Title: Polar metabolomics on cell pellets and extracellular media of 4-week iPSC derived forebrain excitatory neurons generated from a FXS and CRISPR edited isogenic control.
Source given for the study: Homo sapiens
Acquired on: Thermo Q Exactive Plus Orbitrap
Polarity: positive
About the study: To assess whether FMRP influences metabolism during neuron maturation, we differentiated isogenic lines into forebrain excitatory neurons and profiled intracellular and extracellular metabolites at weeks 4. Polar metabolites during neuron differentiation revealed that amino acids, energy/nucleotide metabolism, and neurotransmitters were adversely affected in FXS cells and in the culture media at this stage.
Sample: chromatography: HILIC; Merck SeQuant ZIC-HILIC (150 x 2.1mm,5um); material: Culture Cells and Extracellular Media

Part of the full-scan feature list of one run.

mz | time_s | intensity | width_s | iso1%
237.164 | 704 | 6.8e4 | 100 | -
150.091 | 704 | 5.2e4 | 134 | -
192.175 | 704 | 4.1e4 | 16 | -
161.129 | 704 | 3.7e4 | 23 | -
181.122 | 704 | 3.1e4 | 12 | -
174.149 | 705 | 5.1e4 | 32 | -
153.091 | 705 | 3.6e4 | 9 | -
240.143 | 705 | 3.5e4 | 17 | -
709.514 | 705 | 3.3e4 | 10 | -
163.033 | 707 | 7.6e4 | 89 | -
173.165 | 707 | 6.4e4 | 108 | -
168.123 | 707 | 6.1e4 | 76 | -
192.138 | 707 | 5.1e4 | 87 | -
280.984 | 707 | 4.8e4 | 86 | -
192.102 | 707 | 3.3e4 | 16 | -
157.170 | 708 | 9.0e4 | 58 | -
286.310 | 708 | 6.6e4 | 154 | -
281.164 | 708 | 4.7e4 | 38 | -
200.237 | 708 | 4.3e4 | 61 | -
194.154 | 708 | 4.2e4 | 41 | -
113.104 | 708 | 4.1e4 | 89 | -
178.098 | 708 | 3.7e4 | 35 | -
104.071 | 710 | 4.9e5 | 102 | -
98.097 | 710 | 4.6e5 | 126 | -
185.184 | 710 | 5.2e4 | 99 | -
203.184 | 710 | 5.1e4 | 39 | -
239.106 | 710 | 4.1e4 | 31 | -
180.138 | 710 | 3.8e4 | 20 | -
209.154 | 710 | 3.7e4 | 16 | -
203.956 | 711 | 6.6e4 | 83 | -
133.076 | 711 | 4.6e4 | 45 | -
133.101 | 711 | 4.3e4 | 17 | -
185.129 | 711 | 4.2e4 | 13 | -
162.076 | 711 | 4.1e4 | 19 | -
123.081 | 711 | 3.4e4 | 9 | -
150.078 | 711 | 3.4e4 | 20 | -
202.918 | 712 | 6.2e4 | 79 | -
204.923 | 712 | 4.3e4 | 32 | -
200.201 | 712 | 3.6e4 | 22 | -
332.280 | 712 | 2.7e4 | 12 | -
107.071 | 714 | 3.8e4 | 20 | -
81.070 | 715 | 5.7e4 | 167 | -
234.149 | 715 | 3.9e4 | 25 | -
121.084 | 715 | 3.4e4 | 17 | -
108.045 | 715 | 3.2e4 | 16 | -
284.961 | 717 | 6.2e4 | 174 | -
292.908 | 717 | 4.7e4 | 44 | -
206.190 | 717 | 4.3e4 | 54 | -
113.060 | 717 | 4.2e4 | 12 | -
112.040 | 717 | 4.2e4 | 26 | -
179.093 | 717 | 4.0e4 | 32 | -
140.021 | 717 | 3.9e4 | 22 | -
178.086 | 717 | 3.9e4 | 15 | -
188.107 | 717 | 3.7e4 | 12 | -
405.199 | 717 | 3.7e4 | 20 | -
230.175 | 717 | 3.4e4 | 28 | -
122.060 | 717 | 3.4e4 | 19 | -
168.946 | 718 | 9.7e4 | 81 | -
117.091 | 718 | 5.4e4 | 26 | -
71.069 | 718 | 5.2e4 | 20 | -
239.932 | 718 | 4.3e4 | 12 | -
74.101 | 718 | 4.1e4 | 15 | -
398.265 | 718 | 3.8e4 | 12 | -
197.009 | 720 | 7.4e4 | 87 | -
226.905 | 720 | 5.9e4 | 77 | -
286.958 | 720 | 5.6e4 | 81 | -
173.092 | 720 | 4.1e4 | 55 | -
88.073 | 720 | 3.8e4 | 17 | -
297.960 | 720 | 3.2e4 | 9 | -
161.999 | 721 | 5.7e4 | 44 | -
219.989 | 721 | 5.5e4 | 70 | -
388.181 | 721 | 4.7e4 | 45 | -
340.268 | 721 | 4.6e4 | 51 | -
145.934 | 721 | 3.8e4 | 22 | -
149.096 | 721 | 3.5e4 | 15 | -
274.910 | 723 | 5.3e4 | 57 | -
162.076 | 723 | 3.8e4 | 13 | -
103.132 | 723 | 2.9e4 | 33 | -
222.921 | 724 | 1.1e5 | 83 | -
226.937 | 724 | 9.4e4 | 81 | -
195.975 | 724 | 5.5e4 | 84 | -
162.929 | 724 | 5.0e4 | 83 | -
142.098 | 724 | 4.1e4 | 16 | -
160.902 | 724 | 3.7e4 | 28 | -
202.922 | 726 | 8.9e4 | 77 | -
136.950 | 726 | 6.9e4 | 83 | -
164.107 | 726 | 5.1e4 | 84 | -
174.149 | 726 | 4.6e4 | 15 | -
279.102 | 726 | 3.9e4 | 23 | -
150.103 | 726 | 3.6e4 | 19 | -
186.944 | 727 | 2.3e5 | 83 | -
122.007 | 727 | 1.9e5 | 89 | -
120.102 | 727 | 4.7e4 | 78 | -
176.092 | 727 | 3.6e4 | 52 | -
195.113 | 727 | 3.5e4 | 23 | -
183.149 | 727 | 3.2e4 | 15 | -
144.928 | 728 | 2.9e5 | 87 | -
78.956 | 728 | 6.0e4 | 87 | -
195.138 | 728 | 3.6e4 | 22 | -
278.248 | 730 | 9.8e4 | 126 | -
